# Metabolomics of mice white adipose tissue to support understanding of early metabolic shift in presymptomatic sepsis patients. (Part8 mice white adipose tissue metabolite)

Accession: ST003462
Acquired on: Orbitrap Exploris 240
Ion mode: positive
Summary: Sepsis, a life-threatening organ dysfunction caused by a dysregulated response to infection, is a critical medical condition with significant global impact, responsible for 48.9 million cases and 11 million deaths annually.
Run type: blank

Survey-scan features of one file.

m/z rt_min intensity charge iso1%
70.073 11.32 7.9e4 - -
343.296 11.32 6.4e4 - -
258.215 11.32 6.1e4 - -
600.368 11.33 1.8e5 - -
452.358 11.33 1.0e5 - -
478.368 11.33 8.0e4 - -
573.861 11.33 7.5e4 - -
243.195 11.33 6.2e4 - -
349.238 11.35 1.6e5 - -
479.371 11.35 8.9e4 - -
483.409 11.35 6.9e4 - -
163.075 11.36 7.1e4 - -
237.185 11.36 6.2e4 - -
230.890 11.36 6.0e4 - -
469.329 11.37 9.1e4 - -
653.406 11.37 8.7e4 - -
426.324 11.38 1.4e5 2 55
197.117 11.38 6.8e4 - -
127.112 11.39 8.6e4 - -
143.070 11.39 7.6e4 - -
313.310 11.39 6.6e4 - -
402.358 11.39 6.5e4 - -
154.123 11.39 6.5e4 - -
230.183 11.39 6.4e4 - -
746.563 11.40 2.7e5 1 51
790.589 11.40 1.5e5 1 44
404.311 11.40 8.9e4 - -
106.086 11.40 6.9e4 - -
311.257 11.40 5.8e4 - -
175.036 11.40 5.8e4 - -
289.274 11.41 1.9e5 - -
88.039 11.41 6.5e4 - -
495.224 11.42 8.9e4 - -
185.154 11.42 6.5e4 - -
268.227 11.42 5.8e4 - -
702.536 11.43 4.1e5 1 39
249.206 11.43 7.5e4 - -
434.852 11.43 7.4e4 - -
469.295 11.43 6.4e4 - -
467.301 11.43 6.1e4 - -
144.102 11.44 7.0e4 - -
609.882 11.46 7.4e4 - -
528.768 11.46 6.8e4 - -
514.376 11.46 6.5e4 - -
511.327 11.46 6.2e4 - -
548.452 11.47 2.2e5 1 38
97.101 11.47 7.5e4 - -
337.272 11.47 6.5e4 - -
595.371 11.48 1.1e5 - -
174.962 11.48 7.7e4 - -
184.133 11.48 7.5e4 - -
521.772 11.48 6.4e4 - -
300.290 11.48 6.4e4 - -
166.985 11.48 6.0e4 - -
246.178 11.49 8.7e4 - -
631.393 11.49 7.1e4 - -
287.269 11.49 6.4e4 - -
163.075 11.50 7.2e4 - -
380.301 11.50 6.6e4 - -
244.227 11.50 6.6e4 - -
114.066 11.50 6.4e4 - -
369.384 11.50 5.7e4 - -
213.160 11.51 7.8e4 - -
199.133 11.51 7.4e4 - -
103.050 11.51 7.4e4 - -
513.415 11.52 1.8e5 - -
551.345 11.52 9.6e4 - -
136.990 11.52 7.6e4 - -
579.362 11.52 7.3e4 - -
359.242 11.52 7.2e4 - -
70.073 11.52 6.8e4 - -
365.303 11.52 6.7e4 - -
615.487 11.53 2.6e5 - -
404.311 11.53 9.6e4 - -
109.065 11.53 9.1e4 - -
215.126 11.53 6.6e4 - -
477.301 11.54 8.8e4 - -
168.102 11.54 5.9e4 - -
517.778 11.55 7.6e4 - -
470.351 11.56 1.1e5 - -
89.071 11.56 9.0e4 - -
193.122 11.56 8.1e4 - -
569.382 11.56 7.3e4 - -
337.932 11.56 6.2e4 - -
422.311 11.56 5.6e4 - -
125.107 11.56 5.2e4 - -
554.409 11.58 1.5e5 - -
136.062 11.58 8.7e4 - -
491.309 11.58 8.4e4 - -
129.048 11.58 7.8e4 - -
225.185 11.58 7.2e4 - -
747.566 11.58 7.0e4 - -
97.101 11.58 6.3e4 - -
326.147 11.58 5.4e4 - -
336.326 11.59 8.6e4 - -
209.190 11.59 8.3e4 - -
243.195 11.59 7.3e4 - -
139.075 11.59 7.1e4 - -
556.442 11.59 7.0e4 - -
152.107 11.59 6.3e4 - -
514.418 11.59 5.4e4 - -
195.101 11.59 5.1e4 - -
448.337 11.60 1.1e5 - -
199.126 11.60 8.5e4 - -
230.183 11.60 6.6e4 - -
133.959 11.60 5.6e4 - -
538.539 11.61 7.4e4 - -
184.145 11.61 7.2e4 - -
152.969 11.61 6.5e4 - -
340.358 11.62 1.8e5 - -
617.384 11.62 7.7e4 - -
187.133 11.62 6.8e4 - -
287.269 11.62 6.5e4 - -
131.070 11.62 6.3e4 - -
624.236 11.63 8.7e4 - -
448.351 11.63 7.4e4 - -
93.070 11.63 6.8e4 - -
716.438 11.63 5.8e4 - -
371.363 11.64 2.7e5 - -
277.214 11.64 1.1e5 - -
415.211 11.64 7.6e4 - -
127.075 11.64 7.5e4 - -
197.117 11.64 6.7e4 - -
177.956 11.64 6.6e4 - -
532.710 11.64 6.5e4 - -
255.232 11.65 4.4e5 1 16
394.353 11.65 2.5e5 1 25
237.221 11.65 1.4e5 - -
426.325 11.65 1.2e5 - -
557.348 11.65 8.8e4 - -
469.295 11.65 7.1e4 - -
127.112 11.65 6.9e4 - -
272.258 11.66 2.1e5 - -
449.360 11.66 1.0e5 - -
339.251 11.66 9.1e4 - -
230.890 11.66 7.3e4 - -
267.268 11.66 7.3e4 - -
535.334 11.66 6.9e4 - -
153.127 11.66 6.2e4 - -
377.326 11.67 1.4e5 - -
402.358 11.67 8.9e4 - -
804.489 11.67 8.8e4 - -
404.311 11.67 8.5e4 - -
190.988 11.67 8.4e4 - -
512.416 11.67 8.2e4 - -
489.315 11.67 7.9e4 - -
609.881 11.67 7.8e4 - -
103.075 11.67 6.4e4 - -
347.125 11.67 6.3e4 - -
119.085 11.67 6.0e4 - -
315.253 11.69 4.5e5 1 21
790.589 11.69 1.3e5 - -
337.235 11.69 7.8e4 - -
249.206 11.69 7.8e4 - -
244.227 11.69 6.1e4 - -
632.277 11.69 5.7e4 - -
129.091 11.70 7.7e4 - -
150.112 11.70 6.6e4 - -
393.298 11.71 2.4e5 - -
746.563 11.71 2.4e5 1 42
760.464 11.71 7.8e4 - -
434.853 11.71 6.5e4 - -
653.407 11.71 6.0e4 - -
88.022 11.72 5.9e4 - -
320.920 11.72 5.2e4 - -
444.405 11.73 8.9e4 - -
543.842 11.73 8.2e4 - -
168.102 11.73 7.9e4 - -
631.393 11.73 7.9e4 - -
200.164 11.73 7.7e4 - -
291.195 11.73 7.6e4 - -
427.378 11.74 2.2e5 - -
270.315 11.74 1.3e5 - -
241.180 11.74 7.7e4 - -
518.812 11.74 6.7e4 - -
371.101 11.75 2.8e5 1 39
537.149 11.75 1.0e5 - -
448.350 11.75 6.5e4 - -
88.039 11.75 6.1e4 - -
135.969 11.75 5.8e4 - -
230.183 11.78 5.7e4 - -
129.055 11.80 1.2e5 - -
311.164 11.80 1.1e5 - -
388.342 11.80 8.9e4 - -
337.932 11.80 6.8e4 - -
347.126 11.80 6.1e4 - -
774.559 11.80 6.1e4 - -
187.096 11.80 5.9e4 - -
503.799 11.80 5.8e4 - -
481.817 11.81 8.8e4 - -
579.361 11.81 8.5e4 - -
507.793 11.81 7.4e4 - -
187.133 11.81 6.1e4 - -
144.102 11.81 5.8e4 - -
615.487 11.82 2.5e5 - -
143.107 11.82 7.3e4 - -
213.185 11.82 7.0e4 - -
253.946 11.82 6.7e4 - -
369.384 11.83 2.1e5 - -
760.464 11.83 1.2e5 - -
